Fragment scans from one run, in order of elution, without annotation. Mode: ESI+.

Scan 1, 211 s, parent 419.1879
MAIN PEAKS (over 10%): 383.1785, 330.1240, 315.1000, 247.1070, 235.1074, 218.0992, 217.0952, 206.0996, 205.0948, 203.0799, 190.0702, 187.0834, 174.0706, 173.0671, 167.0774, 145.0709. OTHER PEAKS (up to 10%): 331.1289, 263.0915, 251.0958, 245.0797, 233.0870, 159.0878.

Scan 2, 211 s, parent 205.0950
MAIN PEAKS (over 10%): 190.0712, 189.0525, 183.0433, 175.0462, 171.0402, 155.0668, 147.0497, 146.0749, 145.0718, 131.0570, 130.0472, 117.0749, 116.0618, 115.0604, 102.0512, 91.0571. OTHER PEAKS (up to 10%): 201.0562, 173.0613, 153.0300, 117.0418, 81.0745, 79.0594.

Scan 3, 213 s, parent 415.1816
MAIN PEAKS (over 10%): 263.0916, 245.0802, 227.0692. OTHER PEAKS (up to 10%): 415.1815, 281.1023, 265.0972, 264.0946, 246.0849, 228.0749, 217.0950, 209.0571, 205.0952, 189.0522, 173.0671.

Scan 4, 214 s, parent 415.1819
MAIN PEAKS (over 10%): 264.0949, 263.0922, 246.0847, 245.0806, 227.0694, 217.0958, 205.0975, 173.0674. OTHER PEAKS (up to 10%): 415.1818, 413.2330, 315.1013, 281.1031, 265.0934, 233.0906, 228.0744, 209.0567, 190.0729, 189.0525, 167.0790, 159.0854, 145.0710, 123.0865.

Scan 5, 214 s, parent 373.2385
MAIN PEAKS (over 10%): 211.1786, 194.1730, 193.1671, 179.0792, 175.1557, 153.1342, 151.1553, 151.1200, 149.0661, 137.1023, 135.1235, 133.1072, 123.1225, 123.0863, 121.1062, 119.0919, 109.1064, 95.0919. OTHER PEAKS (up to 10%): 212.1820, 165.1712, 149.1382, 107.0911.

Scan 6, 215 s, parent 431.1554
MAIN PEAKS (over 10%): 429.1721, 279.0656, 263.0934, 261.0540, 243.0429, 233.0873, 232.0811, 225.0332, 105.0379. OTHER PEAKS (up to 10%): 259.0640, 245.0810, 216.1293, 215.0309, 205.0221, 189.1327, 181.0546, 179.0784, 153.0989, 151.0850, 123.0870.

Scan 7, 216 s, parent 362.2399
MAIN PEAKS (over 10%): 164.0883, 163.0841, 137.0666, 133.0930, 107.0534, 105.0384, 89.0642, 73.0320. OTHER PEAKS (up to 10%): 183.1095, 181.0598, 177.1183, 177.0175, 172.1471, 167.0785, 133.0710, 127.0802, 124.0878, 109.1062, 106.0420, 95.0913, 95.0544, 80.0586.

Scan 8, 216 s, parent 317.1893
MAIN PEAKS (over 10%): 149.0672, 147.0876, 133.0711, 107.0544, 105.0390. OTHER PEAKS (up to 10%): 187.1207, 161.1039, 159.0877, 150.0700, 145.0720, 121.0713, 108.0574, 105.0752.

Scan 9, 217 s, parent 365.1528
MAIN PEAKS (over 10%): 365.1547, 363.2039, 363.1612, 349.2134, 309.1874, 257.1085, 251.1381, 189.1210, 169.0566, 167.0789, 135.0895, 125.0986, 121.0720, 107.0536. OTHER PEAKS (up to 10%): 349.1749, 345.1996, 301.1130, 245.0795, 165.0972, 109.0700, 95.0539, 81.0750.

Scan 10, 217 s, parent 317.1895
MAIN PEAKS (over 10%): 150.0701, 149.0671, 147.0878, 133.0713, 107.0544, 105.0386. OTHER PEAKS (up to 10%): 211.0849, 187.1208, 161.1046, 145.0720, 134.0747, 121.0710, 108.0581, 106.0420, 105.0754, 95.0554.

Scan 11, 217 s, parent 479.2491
MAIN PEAKS (over 10%): 281.1676, 187.1208, 147.0882, 133.0709, 107.0546. OTHER PEAKS (up to 10%): 282.1689, 279.1513, 233.0895, 188.1251, 173.0677, 161.1053, 157.0734, 149.0653, 148.0921, 145.0713, 137.0657, 134.0748, 131.0539, 121.0706, 108.0584.

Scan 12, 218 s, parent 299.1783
MAIN PEAKS (over 10%): 279.1515, 261.1404, 251.1184, 238.1065, 237.1021, 233.1069, 225.1001, 223.0863, 221.1045, 220.0958, 219.0909, 212.0902, 211.0844, 209.1046, 205.1122, 199.0850, 195.0889, 191.0957, 183.0891, 147.0876, 133.0704, 107.0545.

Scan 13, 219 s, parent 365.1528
MAIN PEAKS (over 10%): 365.1537, 363.2056, 363.1576, 349.2143, 345.1975, 285.0807, 167.0786, 153.0995, 147.0888, 105.0754. OTHER PEAKS (up to 10%): 362.2473, 347.2025, 263.0914, 243.1114, 181.0590, 163.0797, 154.1256, 151.0819, 137.0641, 123.1216, 121.1063, 105.0369.

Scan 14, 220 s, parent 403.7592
MAIN PEAKS (over 10%): 381.7117, 381.2181, 321.1344, 277.1096, 251.0880, 240.1241, 233.0840, 218.1086, 207.0625, 196.0928, 177.1206, 167.0799, 163.0827, 163.0374, 151.0854, 149.0656, 144.0839, 133.0924, 121.0713, 89.0642. OTHER PEAKS (up to 10%): 161.0766, 105.0399.

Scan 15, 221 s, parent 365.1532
MAIN PEAKS (over 10%): 365.1582, 363.1989, 349.2130, 348.2279, 307.0999, 289.0879, 285.0784, 267.0673, 265.0897, 247.0770, 229.0614, 186.0684, 159.0046, 149.0664, 145.1098, 137.0663, 135.0878, 123.0892, 121.1088, 107.0543, 105.0391, 98.9830.

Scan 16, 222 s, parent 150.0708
MAIN PEAKS (over 10%): 105.0403, 95.0546, 77.0431. OTHER PEAKS (up to 10%): 106.0437, 96.0581.

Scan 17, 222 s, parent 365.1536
MAIN PEAKS (over 10%): 365.1545, 363.1955, 349.2133, 347.2028, 289.0869, 285.0774, 267.0682, 265.0879, 247.0767, 243.1127, 230.0831, 229.0661, 215.0307, 197.0217, 181.0506, 179.0089, 149.0676, 137.0646, 119.0912, 107.0539, 105.0766, 105.0383.

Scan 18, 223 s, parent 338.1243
MAIN PEAKS (over 10%): 286.0826, 285.0788, 268.0710, 267.0679, 231.0829, 230.0815, 225.0747, 216.0367, 215.0334, 207.0640, 197.0216, 181.0486, 179.0102, 163.0369, 160.9985, 149.0668, 106.0424, 105.0394. OTHER PEAKS (up to 10%): 232.0809, 198.0240, 180.0130, 145.0245.

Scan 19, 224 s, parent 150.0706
MAIN PEAKS (over 10%): 105.0404, 95.0540, 77.0433. OTHER PEAKS (up to 10%): 106.0444, 96.0580.

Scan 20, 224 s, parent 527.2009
MAIN PEAKS (over 10%): 185.0900, 182.0620, 181.0586. OTHER PEAKS (up to 10%): 343.1186, 325.1079, 199.0699, 186.0936, 155.0779, 154.0695, 153.0621, 140.0540.

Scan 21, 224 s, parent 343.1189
MAIN PEAKS (over 10%): 283.0392, 181.0583, 163.0838, 149.0681, 140.0544, 105.0390. OTHER PEAKS (up to 10%): 215.0330, 182.0614, 171.0733, 167.1157, 164.0871, 155.0787, 150.9920, 139.0813, 137.0659, 125.0666, 123.0496, 107.0546, 106.0424, 95.0900, 95.0539, 81.0719.

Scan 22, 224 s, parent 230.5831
MAIN PEAKS (over 10%): 215.0333, 197.0218, 179.0109, 149.0674, 106.0418, 105.0391. OTHER PEAKS (up to 10%): 216.0403, 198.0235, 181.0508, 163.0360, 160.9991, 150.0712, 95.0544, 77.0447, 56.9703.

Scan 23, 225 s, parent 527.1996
MAIN PEAKS (over 10%): 185.0898, 182.0620, 181.0585. OTHER PEAKS (up to 10%): 343.1183, 325.1072, 247.0981, 199.0699, 186.0924, 155.0789, 154.0689, 153.0624, 140.0533.

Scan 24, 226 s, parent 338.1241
MAIN PEAKS (over 10%): 338.1219, 336.1936, 336.1548, 321.2247, 295.0641, 285.0774, 232.1164, 215.0339, 199.1059, 197.0232, 177.0981, 159.1247, 149.0685, 145.1075, 139.0789, 125.1036, 123.0863, 121.1077, 107.0912, 105.0370.

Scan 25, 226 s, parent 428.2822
MAIN PEAKS (over 10%): 425.2700, 247.0965, 233.0918, 181.0605, 177.1211, 146.1020, 133.0927, 124.0888, 102.0724, 89.0647, 87.0496, 80.0592, 73.0325. OTHER PEAKS (up to 10%): 426.2810, 426.2406, 179.1128, 155.1037, 149.0673, 145.1091, 131.0733, 109.0704, 107.0903.

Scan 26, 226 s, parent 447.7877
MAIN PEAKS (over 10%): 425.2451, 277.1087, 262.1372, 251.0945, 240.1220, 234.0936, 233.0876, 221.1502, 218.1084, 196.0953, 177.1200, 144.0839, 133.0920, 124.0859, 102.0733, 89.0647, 87.0488, 80.0583. OTHER PEAKS (up to 10%): 235.0955, 174.0818, 134.0965, 105.0378.

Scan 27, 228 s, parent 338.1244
MAIN PEAKS (over 10%): 338.1231, 336.2326, 336.1994, 321.2301, 318.2225, 317.0820, 299.0704, 285.0775, 281.0584, 273.0954, 271.0773, 258.0658, 231.1097, 215.0359, 198.0386, 197.0202, 149.0660, 135.0873, 133.1056, 111.0875, 105.0387, 79.0563.

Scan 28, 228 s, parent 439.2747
MAIN PEAKS (over 10%): 437.2728, 436.2534, 301.1127, 285.1319, 283.1015, 233.0902, 231.1084, 149.0672, 133.0925, 89.0643. OTHER PEAKS (up to 10%): 437.1789, 419.2608, 319.1121, 283.0427, 267.1330, 267.0994, 263.0940, 247.0933, 245.0749, 239.0143, 167.0782, 105.0408.

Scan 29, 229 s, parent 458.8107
MAIN PEAKS (over 10%): 301.1114, 251.1728, 233.0879, 177.1214, 149.0677, 146.1019, 133.0926, 124.0860, 102.0740, 89.0645, 87.0488, 80.0590, 73.0332. OTHER PEAKS (up to 10%): 302.1165, 299.0735, 247.1005, 232.0804, 221.1472, 181.0596, 155.1075, 144.0854, 105.0384.

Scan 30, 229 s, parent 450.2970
MAIN PEAKS (over 10%): 447.2565, 433.2435, 301.1081, 233.0934, 177.1209, 149.0680, 133.0932, 124.0863, 102.0734, 89.0650, 87.0471, 80.0596, 73.0330. OTHER PEAKS (up to 10%): 447.7589, 435.2688, 209.1276, 209.0908, 155.1107, 146.1013, 134.0966, 123.0878, 111.0785.

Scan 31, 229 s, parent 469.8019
MAIN PEAKS (over 10%): 468.2942, 467.2796, 277.1066, 262.1379, 261.1233, 251.0903, 240.1232, 221.1511, 177.1223, 144.0843, 133.0928, 124.0891, 102.0726, 89.0642. OTHER PEAKS (up to 10%): 467.2061, 447.2536, 301.1149, 233.0849, 218.1091, 131.0775, 107.0774, 87.0488.

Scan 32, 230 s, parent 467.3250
MAIN PEAKS (over 10%): 465.3014, 465.2701, 465.2335, 277.1078, 261.1234, 251.0956, 233.0877, 207.0606, 177.1209, 155.1078, 133.0929, 124.0868, 102.0737, 89.0648. OTHER PEAKS (up to 10%): 447.2522, 351.1930, 306.1675, 284.1524, 221.1511, 105.0388, 90.0674, 87.0476.

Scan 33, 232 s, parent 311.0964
MAIN PEAKS (over 10%): 311.0961, 245.1151, 156.0849, 156.0195, 154.0692, 108.0502, 92.0544. OTHER PEAKS (up to 10%): 230.0913, 218.0340, 173.0675, 157.0876, 157.0225, 155.0768, 141.0604, 127.0568, 125.0653, 110.0656.

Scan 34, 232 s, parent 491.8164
MAIN PEAKS (over 10%): 177.1220, 144.0844, 133.0925, 89.0648. OTHER PEAKS (up to 10%): 489.2898, 469.2680, 385.0677, 301.1136, 277.1119, 262.1407, 251.0877, 233.0841, 221.1469, 218.1116, 181.0585, 166.0972, 146.0983, 134.0962, 124.0893, 111.0831, 102.0719, 80.0592.

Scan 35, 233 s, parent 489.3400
MAIN PEAKS (over 10%): 469.2703, 385.0681, 277.1143, 261.1278, 233.0900, 221.1496, 218.1116, 196.0938, 177.1207, 144.0823, 133.0934, 124.0897, 105.0402, 102.0730, 89.0644, 80.0590. OTHER PEAKS (up to 10%): 311.0967, 303.1565, 285.0762, 279.1574, 181.0527, 87.0499.

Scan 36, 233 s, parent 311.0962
MAIN PEAKS (over 10%): 311.0965, 245.1152, 156.0848, 156.0196, 154.0691, 108.0499, 92.0544. OTHER PEAKS (up to 10%): 230.0917, 218.0343, 173.0667, 157.0874, 157.0227, 155.0765, 149.0674, 141.0604, 127.0565, 125.0644, 110.0658, 109.0531, 105.0390, 93.0595.

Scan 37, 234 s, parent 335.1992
MAIN PEAKS (over 10%): 335.2002, 181.0590, 150.0713, 149.0672, 105.0396. OTHER PEAKS (up to 10%): 333.1793, 317.2055, 285.0811, 215.0338, 207.1453, 197.0186, 179.0099, 171.0759, 151.0742, 151.0455, 150.0416, 145.1095, 135.0872, 119.0931, 109.1077, 107.0899, 106.0428.

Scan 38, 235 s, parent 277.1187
MAIN PEAKS (over 10%): 277.1181, 177.1250, 162.1006, 160.1196, 133.0969. OTHER PEAKS (up to 10%): 215.0378, 178.1273, 176.1182, 149.1053, 147.0889, 131.0921, 123.0859, 119.0923, 107.0518, 105.0741, 105.0408, 81.0724.

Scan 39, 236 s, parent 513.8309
MAIN PEAKS (over 10%): 511.3083, 305.1515, 303.1351, 211.1773, 193.1700, 177.1202, 133.0927, 124.0874, 89.0653. OTHER PEAKS (up to 10%): 511.2681, 233.0857, 221.1489, 181.0602, 161.1075, 155.1120, 149.0724, 107.0946, 105.0411, 102.0730, 87.0497, 80.0594, 73.0314.

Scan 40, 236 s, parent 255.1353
MAIN PEAKS (over 10%): 169.0915, 155.1146, 149.0677, 121.0362, 109.1086, 105.0398, 95.0910. OTHER PEAKS (up to 10%): 215.0357, 154.1299, 151.0832, 150.0754, 123.0874, 119.0932, 106.0424, 97.0719, 93.0745, 87.0494, 79.0611.

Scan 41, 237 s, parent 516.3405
MAIN PEAKS (over 10%): 305.1521, 181.0569, 177.1216, 155.1083, 134.0966, 133.0928, 124.0863, 102.0739, 89.0646, 87.0489, 80.0573, 73.0331. OTHER PEAKS (up to 10%): 513.8117, 513.3075, 307.1646, 233.0950, 193.1669, 151.1211, 146.1026, 142.1000, 141.0964, 109.1082.

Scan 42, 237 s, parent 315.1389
MAIN PEAKS (over 10%): 149.0675, 107.0549, 105.0392. OTHER PEAKS (up to 10%): 163.1207, 150.0707, 147.0882, 133.0714, 106.0439, 95.0548.

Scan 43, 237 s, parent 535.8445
MAIN PEAKS (over 10%): 221.1484, 188.1121, 181.0589, 177.1212, 166.0982, 144.0849, 134.0971, 133.0929, 124.0877, 89.0642. OTHER PEAKS (up to 10%): 513.2977, 233.0905, 178.1241, 175.1063, 155.1089, 149.0713, 146.1012, 117.0982, 111.0798, 102.0725, 90.0690, 87.0495.

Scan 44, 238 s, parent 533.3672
MAIN PEAKS (over 10%): 513.3060, 337.1226, 321.1868, 306.1440, 305.1566, 305.1132, 277.1118, 233.0910, 221.1499, 181.0578, 177.1215, 166.0996, 155.1085, 144.0853, 134.0970, 133.0932, 124.0886, 102.0719, 89.0648. OTHER PEAKS (up to 10%): 531.2816, 307.1614, 267.0676.

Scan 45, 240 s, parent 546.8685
MAIN PEAKS (over 10%): 338.1251, 337.1221, 233.0901, 133.0938. OTHER PEAKS (up to 10%): 339.1310, 335.2013, 234.0914, 177.1218, 102.0731, 89.0650.

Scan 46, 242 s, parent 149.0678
MAIN PEAKS (over 10%): 149.0678, 105.0409, 95.0545, 77.0432. OTHER PEAKS (up to 10%): 106.0439, 96.0585.

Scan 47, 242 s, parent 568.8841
MAIN PEAKS (over 10%): 567.3339, 567.3060, 177.1217, 133.0931, 124.0881, 89.0651. OTHER PEAKS (up to 10%): 385.2134, 361.1805, 337.1204, 261.1141, 243.1405, 221.1494, 181.0571, 166.1000, 163.0827, 155.1074, 149.0697, 144.0871, 131.0773, 111.0812, 102.0728, 80.0600.

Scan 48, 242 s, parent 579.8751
MAIN PEAKS (over 10%): 577.3343, 366.1577, 365.1552, 337.1222, 277.1076, 267.1718, 221.1495, 209.0908, 181.0611, 177.1214, 166.0977, 155.1077, 144.0841, 133.0929, 131.0778, 124.0865, 102.0731, 89.0646. OTHER PEAKS (up to 10%): 578.3680, 338.1275, 309.1854, 210.1293.

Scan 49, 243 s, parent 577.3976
MAIN PEAKS (over 10%): 366.1562, 365.1553, 338.1272, 337.1222, 261.1245, 177.1208, 133.0925, 89.0647. OTHER PEAKS (up to 10%): 575.3370, 365.2091, 265.1538, 262.1280, 233.0927, 221.1510, 219.1104, 181.0603, 166.0995, 163.0830, 155.1089, 149.0674, 144.0844, 87.0505.

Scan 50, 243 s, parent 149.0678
MAIN PEAKS (over 10%): 149.0675, 105.0412, 95.0550, 77.0437. OTHER PEAKS (up to 10%): 122.0243, 106.0456, 96.0567.

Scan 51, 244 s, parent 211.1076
MAIN PEAKS (over 10%): 149.0681, 105.0399, 95.0550. OTHER PEAKS (up to 10%): 150.0712, 106.0435, 91.0582, 77.0436.

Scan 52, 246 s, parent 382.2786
MAIN PEAKS (over 10%): 382.2791, 308.2405, 291.2294, 290.2277. OTHER PEAKS (up to 10%): 380.2383, 323.1913, 262.2317, 229.0977, 189.0963, 181.0578, 167.0774, 163.1214, 151.0830, 149.1055, 145.1093, 135.0885, 127.1186, 125.0999, 125.0666, 123.0508, 107.0911, 93.0753.

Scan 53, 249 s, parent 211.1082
MAIN PEAKS (over 10%): 149.0676, 105.0396, 95.0550. OTHER PEAKS (up to 10%): 193.1462, 150.0732, 145.1086, 131.0928, 130.0818, 123.0893, 121.1054, 119.0944, 117.0780, 107.0905, 107.0513, 106.0443, 105.0762, 95.0905, 93.0750, 91.0581, 79.0592, 77.0437.

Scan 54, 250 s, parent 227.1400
MAIN PEAKS (over 10%): 163.1208, 149.0677, 145.1099, 145.0744, 135.1243, 131.0922, 130.0829, 121.1068, 121.0721, 119.0918, 117.0767, 109.0721, 107.0921, 107.0553, 105.0767, 105.0408, 95.0914, 95.0544, 93.0753, 91.0605, 81.0742, 79.0594.

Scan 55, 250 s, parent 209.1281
MAIN PEAKS (over 10%): 149.0679, 105.0399, 95.0559. OTHER PEAKS (up to 10%): 149.1059, 135.1245, 133.1064, 125.0665, 119.0913, 117.0769, 109.0731, 107.0914, 107.0546, 106.0447, 105.0731, 93.0759, 91.0600, 79.0584, 77.0430.

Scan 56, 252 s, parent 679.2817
MAIN PEAKS (over 10%): 366.1579, 365.1550, 338.1236, 337.1219. OTHER PEAKS (up to 10%): 367.2283, 367.1585, 365.2102, 363.1938, 351.2305, 348.1226, 337.2123, 335.2010, 181.0585, 133.0929, 89.0646.

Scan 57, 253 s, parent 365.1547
MAIN PEAKS (over 10%): 365.1532, 363.2295, 363.1967, 347.1997, 249.1610, 217.1549, 205.1333, 203.1397, 167.1157, 165.0990, 159.1295, 151.0838, 135.1236, 133.1073, 125.1010, 119.0881, 109.1068, 109.0703, 107.0914, 99.0491, 97.1062, 91.0598.

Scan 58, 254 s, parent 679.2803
MAIN PEAKS (over 10%): 366.1586, 365.1545, 338.1253, 337.1221. OTHER PEAKS (up to 10%): 367.2242, 365.2112, 363.2263, 363.1968, 351.2302, 339.1310, 337.2110, 335.1978, 181.0583.

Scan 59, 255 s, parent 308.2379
MAIN PEAKS (over 10%): 308.2374, 291.2295, 290.2265, 262.2292, 179.1391. OTHER PEAKS (up to 10%): 292.2323, 263.2326, 206.1639, 192.1477, 178.1317, 137.0897, 136.0828, 123.0741, 122.0665.

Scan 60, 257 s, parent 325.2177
MAIN PEAKS (over 10%): 323.1997, 307.2214, 306.2212, 161.1058, 151.1177, 149.1040, 145.1093, 139.1190, 138.0642, 135.0871, 131.0911, 123.0870, 121.1065, 119.0905, 111.0882, 109.0714, 107.0913, 95.0881, 95.0549. OTHER PEAKS (up to 10%): 209.1283, 195.1117, 137.1024.

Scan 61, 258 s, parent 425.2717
MAIN PEAKS (over 10%): 425.2719, 423.2586, 181.0001. OTHER PEAKS (up to 10%): 422.2405, 351.2313, 281.1469, 265.1624, 213.1195, 211.1080, 205.0972, 167.0782, 153.1034, 153.0006, 151.0819, 149.0659, 145.1107, 139.0830, 137.0693, 125.1023, 111.0870, 109.0721.

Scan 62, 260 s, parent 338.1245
MAIN PEAKS (over 10%): 338.1249, 336.2024, 335.1988. OTHER PEAKS (up to 10%): 318.2399, 221.1215, 215.0334, 179.0090, 163.1206, 157.1082, 151.0831, 149.1052, 149.0639, 147.1127, 147.0875, 135.0870, 127.0812, 125.0639, 119.0911, 109.0703, 107.0917, 105.0395, 93.0757.

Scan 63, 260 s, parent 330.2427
MAIN PEAKS (over 10%): 209.1270, 149.0672, 125.0652, 105.0388. OTHER PEAKS (up to 10%): 295.2048, 277.1923, 210.1319, 197.1285, 191.1156, 183.1466, 181.1306, 163.1200, 155.1150, 150.0708, 149.1036, 145.1080, 135.1246, 127.1188, 123.0872, 121.1062, 121.0710, 97.0677.

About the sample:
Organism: Homo sapiens
Instrument: maXis
Preparation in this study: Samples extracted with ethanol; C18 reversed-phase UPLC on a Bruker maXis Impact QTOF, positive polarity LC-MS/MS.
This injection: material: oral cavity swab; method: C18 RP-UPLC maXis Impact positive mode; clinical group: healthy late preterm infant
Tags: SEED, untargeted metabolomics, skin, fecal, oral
